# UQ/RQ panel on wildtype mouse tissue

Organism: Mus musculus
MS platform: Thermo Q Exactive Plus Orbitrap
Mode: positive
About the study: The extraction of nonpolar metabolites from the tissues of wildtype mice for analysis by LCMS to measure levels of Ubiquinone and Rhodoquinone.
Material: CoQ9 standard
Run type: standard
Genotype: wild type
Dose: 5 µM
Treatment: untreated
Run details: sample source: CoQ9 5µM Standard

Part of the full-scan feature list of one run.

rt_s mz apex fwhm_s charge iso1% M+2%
573 677.475 1.2e4 2 - - -
573 791.561 1.1e4 5 - - -
573 629.488 1.3e4 3 - - -
574 610.597 1.7e4 2 - - -
574 835.605 1.1e4 1 - - -
574 681.488 2.8e4 16 - - -
574 870.724 2.8e4 32 1 74 -
574 914.728 2.6e4 16 - - -
574 924.772 2.3e4 2 - - -
574 932.684 2.2e4 5 - - -
574 737.550 2.2e4 1 - - -
574 887.699 2.2e4 3 - - -
574 879.644 2.1e4 4 - - -
574 916.700 1.9e4 2 - - -
574 729.421 1.4e4 7 1 40 -
574 802.596 1.2e4 5 - - -
574 858.670 1.2e4 5 - - -
574 843.704 1.2e4 3 - - -
574 950.695 1.1e4 12 - - -
574 759.563 1.1e4 3 - - -
574 866.693 2.6e4 41 - - -
574 863.649 1.9e4 10 1 52 -
574 929.680 1.8e4 10 - - -
574 799.583 1.8e4 4 - - -
574 703.405 1.8e4 4 - - -
574 943.722 1.7e4 12 - - -
574 855.645 1.6e4 3 - - -
574 810.566 1.5e4 7 - - -
574 840.679 1.2e4 2 - - -
574 748.550 1.1e4 9 - - -
574 864.646 1.1e4 2 - - -
574 925.699 2.5e4 10 1 66 84
574 863.665 1.8e4 1 1 54 -
574 688.528 1.6e4 10 - - -
574 951.692 1.6e4 5 - - -
574 953.726 1.5e4 9 1 62 -
574 825.601 1.1e4 5 - - -
574 952.726 1.0e4 2 - - -
574 872.736 1.0e4 3 - - -
575 649.448 2.2e4 14 1 35 -
575 687.437 1.2e4 2 - - -
575 769.597 1.1e4 2 - - -
575 687.447 1.3e4 5 - - -
575 930.685 1.1e4 5 - - -
575 750.530 1.3e4 8 - - -
575 890.664 1.3e4 2 - - -
575 916.710 1.1e4 1 - - -
576 600.471 1.9e4 14 - - -
576 635.457 1.5e4 1 - - -
576 945.714 1.4e4 3 - - -
576 775.573 1.4e4 2 - - -
576 809.561 1.2e4 1 - - -
576 942.718 1.2e4 1 - - -
576 617.467 1.1e4 7 - - -
576 944.721 1.1e4 11 - - -
576 838.611 1.0e4 1 - - -
576 621.436 2.5e4 10 - - -
576 906.660 1.9e4 1 - - -
576 811.578 1.8e4 5 - - -
576 932.694 1.3e4 1 - - -
576 767.538 1.3e4 7 - - -
576 797.573 1.2e4 3 - - -
576 753.520 1.4e4 9 - - -
576 710.509 1.1e4 5 - - -
576 626.397 1.5e4 19 - - -
576 703.417 1.3e4 3 - - -
576 776.580 1.1e4 2 - - -
576 737.544 2.2e4 5 - - -
576 639.413 1.9e4 7 - - -
576 947.707 1.5e4 7 - - -
576 657.510 1.3e4 6 - - -
576 943.712 1.3e4 1 - - -
576 856.659 1.2e4 9 - - -
576 631.475 1.0e4 6 - - -
577 693.479 1.5e4 4 1 37 -
577 633.454 1.4e4 6 - - -
577 785.580 1.2e4 2 - - -
577 638.616 1.1e4 1 - - -
577 704.517 1.1e4 7 - - -
577 924.747 1.9e4 1 - - -
577 941.714 1.5e4 2 - - -
577 837.613 1.1e4 1 - - -
577 955.723 1.1e4 2 - - -
577 839.666 1.3e4 2 1 76 -
577 632.645 1.3e4 2 - - -
577 928.707 1.2e4 1 - - -
577 835.609 1.2e4 2 - - -
577 945.725 1.1e4 2 - - -
577 963.724 1.1e4 4 - - -
577 814.639 1.1e4 3 - - -
577 841.682 1.4e4 1 1 57 -
578 906.662 2.0e4 1 - - -
578 703.404 1.8e4 6 - - -
578 899.753 1.7e4 2 - - -
578 916.700 1.6e4 2 - - -
578 947.696 1.3e4 1 - - -
578 835.593 1.3e4 5 - - -
578 954.735 1.2e4 3 - - -
578 859.670 1.0e4 3 - - -
578 635.463 1.8e4 6 - - -
578 927.697 1.4e4 1 - - -
578 629.485 1.4e4 5 - - -
578 671.469 1.3e4 11 - - -
578 799.588 1.5e4 2 - - -
579 647.470 1.6e4 1 - - -
579 677.478 1.5e4 3 - - -
579 614.484 1.2e4 2 - - -
579 710.510 1.2e4 3 - - -
579 887.691 2.1e4 4 - - -
579 906.674 2.0e4 2 - - -
579 839.648 1.5e4 3 - - -
579 775.580 1.5e4 3 - - -
579 713.437 1.5e4 1 - - -
579 633.447 1.2e4 1 - - -
579 648.466 1.2e4 8 - - -
579 613.617 2.0e4 7 - - -
579 941.719 1.7e4 2 - - -
579 732.556 1.3e4 2 - - -
579 953.724 1.2e4 4 - - -
579 890.687 1.0e4 2 - - -
579 661.494 1.2e4 7 - - -
579 759.568 1.1e4 2 - - -
579 749.539 1.1e4 10 - - -
579 841.685 1.7e4 1 - - -
579 659.514 1.0e4 5 - - -
580 916.691 1.7e4 4 - - -
580 857.673 1.6e4 3 - - -
580 801.600 1.5e4 7 1 55 -
580 855.648 1.4e4 8 - - -
580 853.614 1.2e4 2 - - -
580 859.679 1.1e4 3 - - -
580 632.638 1.4e4 6 - - -
580 733.552 1.0e4 4 - - -
580 687.442 1.5e4 2 - - -
580 889.678 2.8e4 4 - - -
580 811.577 1.6e4 3 - - -
580 945.724 1.1e4 2 - - -
580 762.559 1.1e4 4 - - -
580 751.530 1.1e4 3 - - -
580 861.621 1.1e4 3 - - -
580 914.729 2.3e4 6 - - -
580 906.660 1.8e4 2 - - -
580 785.564 1.7e4 2 - - -
580 657.507 1.5e4 3 - - -
580 633.452 1.3e4 3 - - -
580 903.668 1.1e4 2 - - -
580 932.682 1.7e4 2 - - -
581 924.772 2.3e4 2 - - -
581 879.627 1.9e4 1 - - -
581 639.414 1.8e4 3 - - -
581 811.565 1.7e4 6 - - -
581 677.488 1.7e4 2 - - -
581 773.575 1.6e4 9 1 74 -
581 793.577 1.6e4 7 - - -
581 787.583 1.6e4 5 - - -
581 949.698 1.5e4 2 1 71 -
581 880.644 1.5e4 9 - - -
581 693.470 1.3e4 3 - - -
581 926.714 1.3e4 3 - - -
581 614.485 1.2e4 2 - - -
581 603.445 1.2e4 7 - - -
581 753.515 1.1e4 1 - - -
581 647.474 2.1e4 3 - - -
581 927.701 2.1e4 3 - - -
581 941.730 1.9e4 2 1 56 -
581 887.687 1.9e4 2 - - -
581 932.693 1.6e4 3 - - -
581 767.535 1.4e4 4 - - -
581 730.563 1.2e4 3 - - -
581 617.472 1.1e4 2 - - -
581 737.546 2.0e4 4 - - -
581 645.501 1.3e4 2 - - -
581 655.490 1.1e4 5 - - -
581 771.603 1.0e4 2 - - -
581 659.510 1.0e4 1 - - -
581 924.763 2.3e4 5 - - -
581 879.648 1.7e4 2 - - -
581 813.608 1.6e4 8 - - -
581 703.417 1.6e4 2 - - -
581 899.729 1.6e4 3 - - -
581 839.653 1.3e4 1 - - -
581 761.572 1.1e4 9 - - -
581 631.559 1.2e4 3 - - -
581 671.471 1.2e4 3 - - -
582 857.663 1.8e4 3 1 65 -
582 951.699 1.7e4 4 - - -
582 641.366 2.7e4 7 - - -
582 610.615 2.3e4 2 - - -
582 732.549 1.4e4 12 - - -
582 890.674 1.2e4 1 - - -
582 699.403 1.0e4 5 - - -
582 679.481 2.0e4 12 - - -
582 608.386 1.8e4 1 - - -
582 898.773 2.2e4 1 - - -
582 652.446 2.0e4 2 1 50 -
582 649.440 1.9e4 2 - - -
582 810.568 1.8e4 3 - - -
582 650.437 1.7e4 2 - - -
582 872.735 1.6e4 2 - - -
582 676.450 1.1e4 2 - - -
